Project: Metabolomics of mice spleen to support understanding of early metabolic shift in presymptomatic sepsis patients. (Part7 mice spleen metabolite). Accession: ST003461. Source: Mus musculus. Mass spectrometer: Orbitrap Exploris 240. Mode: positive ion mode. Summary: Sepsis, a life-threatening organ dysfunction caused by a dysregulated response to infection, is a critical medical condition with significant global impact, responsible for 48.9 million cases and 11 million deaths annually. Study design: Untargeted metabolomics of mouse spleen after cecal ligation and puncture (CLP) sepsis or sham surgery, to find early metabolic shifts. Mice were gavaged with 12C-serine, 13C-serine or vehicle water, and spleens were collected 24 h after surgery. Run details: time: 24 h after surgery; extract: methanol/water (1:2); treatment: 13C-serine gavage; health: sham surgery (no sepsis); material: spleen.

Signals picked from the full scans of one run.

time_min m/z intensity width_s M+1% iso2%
0.18 132.958 2.2e6 11 2 -
0.18 263.889 2.8e5 48 - -
0.19 117.959 1.7e6 6 - -
0.19 150.969 1.2e6 12 2 2
0.19 79.956 5.3e5 20 - -
0.19 191.972 3.6e5 50 - -
0.19 104.963 3.5e5 16 - -
0.19 264.873 3.5e5 47 - -
0.26 159.013 8.0e5 31 3 8
0.29 431.819 4.6e5 38 - -
0.44 89.964 4.8e5 19 - -
0.62 117.959 1.4e6 6 - -
0.70 462.825 2.8e5 42 - -
0.71 89.964 6.3e5 16 - -
0.86 135.969 3.8e5 55 - -
0.87 89.964 6.7e5 14 - -
0.89 117.959 1.7e6 5 - -
0.90 73.969 3.8e5 47 - -
0.91 303.148 2.6e6 3 13 -
0.91 265.145 1.5e6 3 12 44
0.91 293.119 1.4e6 3 12 39
0.91 204.220 1.3e6 3 10 -
0.91 112.112 9.3e5 5 6 -
0.91 449.078 8.2e5 3 19 41
0.91 302.140 4.9e5 3 - -
0.91 256.134 4.6e5 3 - -
0.91 259.143 3.9e5 3 - -
0.91 85.089 2.8e5 3 - -
0.94 117.959 1.4e6 5 3 -
0.94 112.112 9.1e5 4 6 -
0.96 208.087 7.5e5 3 8 52
0.96 75.092 6.9e5 3 - -
0.96 147.163 4.4e5 5 11 -
0.96 218.186 3.8e5 5 10 -
0.96 246.090 3.5e5 3 - -
0.96 160.181 3.4e5 4 6 -
0.99 599.165 3.4e5 3 39 -
0.99 248.090 2.9e5 6 - -
1.01 84.960 2.2e6 3 - -
1.01 101.008 1.2e6 2 13 13
1.01 86.993 1.1e6 2 12 15
1.01 132.998 6.9e5 3 12 16
1.01 105.003 6.7e5 3 14 14
1.01 218.984 6.0e5 3 - -
1.01 130.965 5.6e5 2 - -
1.01 216.951 5.5e5 3 - -
1.01 537.661 4.8e5 3 41 -
1.01 275.208 4.6e5 3 13 -
1.01 234.961 3.1e5 3 - -
1.01 148.977 3.0e5 52 - -
1.01 102.970 2.9e5 3 - -
1.01 232.923 2.8e5 3 17 19
1.02 117.959 1.5e6 4 - -
1.02 89.107 1.2e6 3 - -
1.04 89.964 5.1e5 7 - -
1.05 284.172 1.0e6 3 13 -
1.05 627.201 7.9e5 3 - -
1.06 247.038 4.2e5 2 - -
1.06 116.071 2.9e5 3 - -
1.06 133.097 2.9e5 2 - -
1.07 191.077 1.9e6 2 - -
1.07 84.081 1.1e6 3 6 -
1.08 174.896 2.2e6 2 - -
1.08 158.922 6.7e5 2 - -
1.08 272.101 6.1e5 3 - -
1.08 209.049 4.8e5 3 - -
1.08 90.977 3.6e5 3 - -
1.08 142.948 3.0e5 2 - -
1.08 320.975 2.8e5 3 - -
1.08 268.855 2.8e5 3 - -
1.09 298.993 1.1e6 3 9 5
1.09 242.090 5.9e5 3 - -
1.09 120.966 5.3e5 3 - -
1.09 341.170 5.1e5 2 - -
1.09 299.112 4.0e5 3 - -
1.09 336.949 3.6e5 3 - -
1.09 84.911 2.8e5 3 - -
1.11 261.156 2.7e6 3 - -
1.11 204.134 2.2e6 3 10 -
1.11 234.145 1.9e6 3 10 -
1.11 179.982 8.9e5 3 - -
1.11 164.008 5.4e5 3 - -
1.11 283.019 4.8e5 4 - -
1.11 129.102 4.8e5 5 - -
1.11 260.053 3.1e5 4 - -
1.12 76.039 2.4e6 3 - -
1.12 161.128 2.0e6 3 - -
1.12 198.097 1.6e6 3 - -
1.12 270.120 1.1e6 2 - -
1.12 243.026 9.1e5 4 - -
1.12 412.113 6.0e5 2 - -
1.12 171.017 5.8e5 2 - -
1.12 261.037 4.6e5 3 - -
1.12 241.031 4.2e5 3 - -
1.12 109.028 4.0e5 3 - -
1.12 309.166 3.7e5 3 - -
1.12 355.209 3.1e5 3 - -
1.12 98.984 3.0e5 7 - -
1.13 88.039 2.9e6 3 4 -
1.13 116.034 1.7e6 3 - -
1.13 87.055 1.2e6 3 - -
1.13 163.978 1.1e6 3 - -
1.13 148.004 9.8e5 3 - -
1.13 170.092 8.8e5 3 - -
1.13 74.024 7.7e5 3 - -
1.13 95.060 5.0e5 3 - -
1.13 83.060 2.9e5 4 - -
1.14 108.011 1.2e6 3 - -
1.14 206.055 7.3e5 4 - -
1.14 376.051 7.1e5 3 - -
1.14 196.968 5.2e5 3 - -
1.14 157.074 4.5e5 3 - -
1.14 127.021 3.4e5 3 - -
1.14 398.033 2.6e5 3 - -
1.15 222.029 1.8e6 4 - -
1.15 86.096 1.6e6 3 - -
1.15 193.082 9.3e5 3 - -
1.15 185.071 7.1e5 4 - -
1.15 125.000 6.8e5 4 - -
1.15 445.206 3.3e5 3 - -
1.15 283.998 3.0e5 3 - -
1.16 220.093 2.2e6 3 8 -
1.16 216.063 2.0e6 3 - -
1.16 272.090 1.9e6 3 8 -
1.16 110.027 8.7e5 3 - -
1.16 198.053 5.3e5 3 - -
1.16 401.216 5.0e5 3 - -
1.16 271.104 3.4e5 3 - -
1.17 163.071 1.2e6 3 - -
1.17 203.066 4.4e5 3 - -
1.17 189.980 3.8e5 3 - -
1.17 198.043 3.8e5 2 - -
1.17 195.627 3.0e5 3 - -
1.18 262.151 2.8e6 3 - -
1.18 250.122 2.4e6 3 - -
1.18 289.162 8.3e5 3 - -
1.18 101.071 5.5e5 2 - -
1.18 258.145 5.4e5 3 - -
1.18 248.088 5.2e5 5 - -
1.18 312.178 4.8e5 3 - -
1.18 246.181 3.5e5 3 - -
1.18 246.638 3.4e5 3 - -
1.18 190.082 2.6e5 3 - -
1.19 203.223 1.0e6 5 14 -
1.19 209.103 6.5e5 3 - -
1.19 159.076 5.9e5 3 - -
1.19 247.001 2.7e5 3 - -
1.20 158.092 2.3e6 3 - -
1.20 116.071 2.2e6 4 4 -
1.20 176.116 1.8e6 3 - -
1.20 221.077 1.5e6 5 10 -
1.20 358.185 1.1e6 3 - -
1.20 204.098 8.7e5 3 - -
1.20 275.044 3.0e5 3 - -
1.21 296.066 2.7e6 3 9 7
1.21 191.066 1.4e6 3 - -
1.21 117.959 1.1e6 3 - -
1.21 284.135 1.1e6 3 - -
1.21 280.092 1.1e6 4 - -
1.21 247.058 8.6e5 3 - -
1.21 157.108 7.3e5 4 - -
1.21 173.056 5.2e5 3 - -
1.21 125.001 4.6e5 3 - -
1.22 84.044 2.3e6 5 7 -
1.22 198.124 1.8e6 3 - -
1.22 124.087 1.0e6 3 - -
1.22 247.985 7.1e5 3 - -
1.22 533.258 5.7e5 3 - -
1.22 153.092 4.4e5 3 - -
1.22 271.104 4.2e5 3 - -
1.22 140.143 3.1e5 3 - -
1.24 207.098 2.3e6 3 - -
1.24 332.193 1.3e6 3 - -
1.24 198.097 1.2e6 5 - -
1.24 270.120 9.3e5 3 - -
1.24 166.114 6.3e5 3 - -
1.25 234.108 2.3e6 3 - -
1.25 160.097 8.8e5 2 - -
1.26 144.102 2.1e6 3 - -
1.26 290.146 7.9e5 3 - -
1.26 84.081 4.0e5 3 - -
1.27 249.072 1.3e6 3 - -
1.27 207.207 8.5e5 2 - -
1.27 122.027 6.7e5 3 - -
1.27 243.183 3.7e5 2 - -
1.28 289.162 2.8e6 3 12 -
1.28 235.165 2.5e6 3 - -
1.28 205.082 1.2e6 3 - -
1.28 285.119 9.7e5 4 - -
1.28 203.053 7.1e5 4 - -
1.28 180.087 6.0e5 7 - -
1.28 244.093 5.7e5 3 - -
1.28 145.050 4.7e5 4 - -
1.28 219.027 4.5e5 4 - -
1.28 85.028 3.8e5 6 - -
1.29 303.177 1.2e6 3 - -
1.29 217.082 7.2e5 3 9 -
1.30 166.053 6.0e5 3 - -
1.30 189.087 5.2e5 3 - -
1.30 176.103 4.5e5 3 - -
1.31 363.235 1.9e6 3 14 -
1.31 244.165 4.7e5 3 - -
1.31 210.097 2.7e5 5 - -
1.32 204.098 1.4e6 5 9 -
1.32 262.103 1.3e6 4 10 -
1.32 186.087 1.1e6 3 - -
1.32 187.071 8.9e5 3 - -
1.32 318.202 8.2e5 3 - -
1.32 146.165 4.5e5 10 8 -
1.32 203.223 4.5e5 7 14 -
1.32 247.153 4.4e5 3 - -
1.32 173.042 3.5e5 3 - -
1.33 198.089 2.1e6 3 - -
1.33 204.087 2.0e6 3 9 -
1.33 201.087 1.8e6 3 8 -
1.33 184.073 1.5e6 5 5 -
1.33 222.097 1.2e6 3 - -
1.33 159.076 1.0e6 3 10 -
1.33 186.076 7.8e5 3 - -
1.33 256.069 7.4e5 3 - -
1.33 260.053 6.7e5 3 - -
1.33 244.079 6.6e5 4 - -
1.35 235.092 1.3e6 3 - -
1.35 240.095 7.4e5 3 - -
1.35 86.060 3.6e5 3 - -
1.35 199.069 3.4e5 3 - -
1.35 200.103 3.4e5 3 - -
1.35 138.055 3.1e5 3 - -
1.36 110.071 1.4e6 3 - -
1.36 370.074 1.2e6 3 13 -
1.37 87.044 2.5e6 3 - -
1.37 89.964 4.9e5 22 - -
1.37 69.034 2.8e5 4 - -
1.38 290.146 2.1e6 3 11 -
1.38 291.130 3.7e5 3 - -
1.39 191.103 1.5e6 3 10 -
1.39 332.274 1.3e6 2 - -
1.39 69.137 9.2e5 3 - -
1.39 173.092 8.3e5 3 - -
1.39 172.166 7.1e5 3 - -
1.39 111.148 4.4e5 3 - -
1.40 202.078 2.2e6 4 10 -
1.40 102.091 1.6e6 3 - -
1.40 117.959 1.4e6 7 - -
1.40 85.028 1.2e6 3 - -
1.40 257.124 9.2e5 3 - -
1.40 163.110 9.1e5 3 - -
1.40 69.045 8.7e5 5 - -
1.40 323.218 8.4e5 3 - -
1.40 203.086 5.0e5 4 - -
1.41 245.077 1.9e6 3 12 -
1.41 263.087 1.8e6 3 12 -
1.41 73.969 4.0e5 9 - -
1.41 88.076 3.6e5 7 - -
1.42 177.087 1.9e6 3 - -
1.42 289.187 1.2e6 3 - -
1.42 147.076 8.4e5 3 - -
1.42 247.042 5.5e5 2 - -
1.42 280.096 3.9e5 3 - -
1.42 217.082 3.4e5 3 - -
1.42 263.016 3.3e5 3 - -
1.42 216.632 2.8e5 5 - -
1.43 230.113 6.3e5 4 - -
1.43 237.054 5.7e5 3 - -
1.43 390.210 4.7e5 3 - -
1.43 76.076 3.5e5 2 - -
1.45 391.182 1.0e6 3 20 -
1.45 382.182 6.7e5 3 - -
1.46 205.082 2.7e6 3 11 -
1.46 278.128 1.9e6 3 8 -
1.46 221.113 1.6e6 3 - -
1.46 222.097 7.1e5 5 11 -
1.46 276.155 4.9e5 3 - -
1.46 203.103 3.0e5 3 - -
1.47 400.116 1.5e6 2 - -
1.47 337.161 1.2e6 3 16 4
1.47 445.138 1.1e6 2 - -
1.47 215.995 1.0e6 3 - -
1.47 285.053 5.2e5 2 - -
1.47 444.129 4.9e5 2 - -
1.47 183.074 4.9e5 3 - -
1.47 231.134 4.1e5 3 - -
1.47 330.075 4.0e5 3 - -
1.47 138.052 3.3e5 3 - -
1.47 261.017 2.8e5 3 - -
1.48 71.068 9.0e5 3 - -
1.48 276.119 6.5e5 3 - -
1.48 262.103 5.6e5 3 - -
1.48 399.108 4.7e5 3 - -
1.49 120.066 2.4e6 3 6 -
1.49 137.071 7.7e5 3 12 -
1.50 204.087 9.6e5 6 11 -
1.50 244.079 5.6e5 5 11 -
1.51 186.076 6.0e5 6 10 -
1.51 138.055 4.9e5 3 - -
1.51 247.042 4.0e5 5 - -
1.53 89.964 5.1e5 5 - -
1.54 224.113 2.0e6 3 8 -
1.54 117.959 1.6e6 19 - -
1.54 87.055 7.0e5 3 - -
1.54 194.048 6.7e5 2 - -
1.54 206.102 5.8e5 3 - -
1.54 148.080 4.3e5 3 7 -
1.54 273.119 3.4e5 3 - -
1.55 200.103 2.9e6 3 9 -
1.55 114.066 2.6e6 2 - -
1.55 489.114 2.5e6 3 18 -
1.55 102.055 2.0e6 3 4 -
1.55 187.071 1.9e6 3 9 -
1.55 276.192 1.7e6 2 - -
1.55 205.082 1.6e6 3 - -
1.55 144.102 1.6e6 3 - -
1.55 375.224 1.5e6 2 - -
1.55 272.172 1.4e6 2 - -
1.55 258.109 1.3e6 3 10 -
1.55 262.103 8.7e5 3 18 -
1.55 377.203 8.2e5 2 - -
1.55 250.086 8.0e5 3 - -
1.55 129.102 7.5e5 3 - -
1.55 278.128 6.7e5 3 - -
1.55 235.092 6.5e5 3 - -
1.55 130.086 6.2e5 3 - -
1.55 221.113 6.2e5 3 - -
1.55 133.074 5.8e5 3 - -
1.55 130.050 5.6e5 3 - -
1.55 248.124 5.4e5 3 - -
1.55 248.160 5.3e5 2 - -
1.55 374.276 5.3e5 2 - -
1.55 275.171 5.1e5 2 - -
1.55 201.632 5.1e5 3 - -
1.55 162.956 4.8e5 5 - -
1.55 172.108 4.8e5 3 - -
1.55 228.171 4.7e5 2 - -
1.55 74.060 4.6e5 3 - -
1.55 245.077 4.3e5 3 - -
1.55 134.027 4.2e5 2 - -
1.55 190.132 4.1e5 3 - -
1.55 303.177 3.9e5 3 - -
1.55 223.075 3.9e5 2 - -
1.55 317.193 3.6e5 2 - -
1.55 428.176 3.2e5 2 - -
1.55 88.039 3.0e5 3 - -
1.55 333.188 2.9e5 2 - -
1.56 148.060 2.8e6 3 - -
1.56 173.092 5.4e5 3 - -
1.56 259.092 5.2e5 2 - -
1.56 72.080 3.5e5 3 - -
1.57 210.061 2.0e6 5 7 -
1.57 244.129 1.6e6 3 - -
1.57 237.135 1.0e6 3 8 -
1.57 156.077 1.0e6 3 10 -
1.57 260.197 4.5e5 3 - -
1.57 355.070 2.7e5 3 - -
1.58 193.064 6.9e5 4 - -
1.58 215.016 3.8e5 4 7 -
1.59 134.118 3.2e5 3 - -
1.60 232.091 8.8e5 3 9 -
1.60 290.171 2.8e5 3 - -
1.61 186.106 2.0e6 3 7 5
1.61 222.112 9.4e5 13 14 -
1.61 283.169 6.0e5 4 30 -
1.61 223.075 4.3e5 3 - -
1.61 521.106 2.8e5 3 - -
1.63 259.092 2.6e6 3 10 -
1.64 84.044 1.0e6 3 5 -
1.66 217.118 2.2e6 4 9 1
1.67 288.228 2.4e6 3 14 1
1.67 217.068 2.7e5 4 - -
1.70 275.171 1.1e6 3 11 -
1.70 260.172 6.8e5 4 11 -
1.70 89.964 5.7e5 4 - -
1.70 188.115 2.7e5 4 19 -
1.71 194.048 3.9e5 3 - -
1.72 248.160 2.3e6 4 12 -
1.72 74.096 2.0e6 4 5 -
1.72 80.049 6.0e5 12 - -
1.72 148.060 2.7e5 4 - -
1.76 302.067 1.1e6 3 - -
1.76 204.147 1.1e6 3 - -
1.76 201.645 4.1e5 3 16 -
1.76 158.129 3.2e5 3 - -
1.76 303.075 3.0e5 3 - -
1.77 117.959 1.4e6 5 2 -
1.77 73.969 3.5e5 17 - -
1.78 147.076 2.2e6 3 5 -
1.78 90.055 1.3e6 3 3 -
1.78 133.061 5.3e5 3 - -
1.78 317.193 3.6e5 3 - -
1.78 215.103 3.2e5 3 - -
1.78 70.065 3.1e5 4 - -
1.78 169.058 2.8e5 3 - -
1.79 173.092 9.4e5 3 9 -
1.80 402.669 4.0e5 2 - -
1.80 250.809 3.3e5 2 43 -
1.80 414.144 3.3e5 3 - -
1.81 399.145 5.9e5 3 23 -
1.82 119.090 1.8e6 3 7 -
1.82 218.011 1.2e6 3 8 10
1.82 406.163 1.2e6 3 19 -
1.82 289.085 1.1e6 3 - -
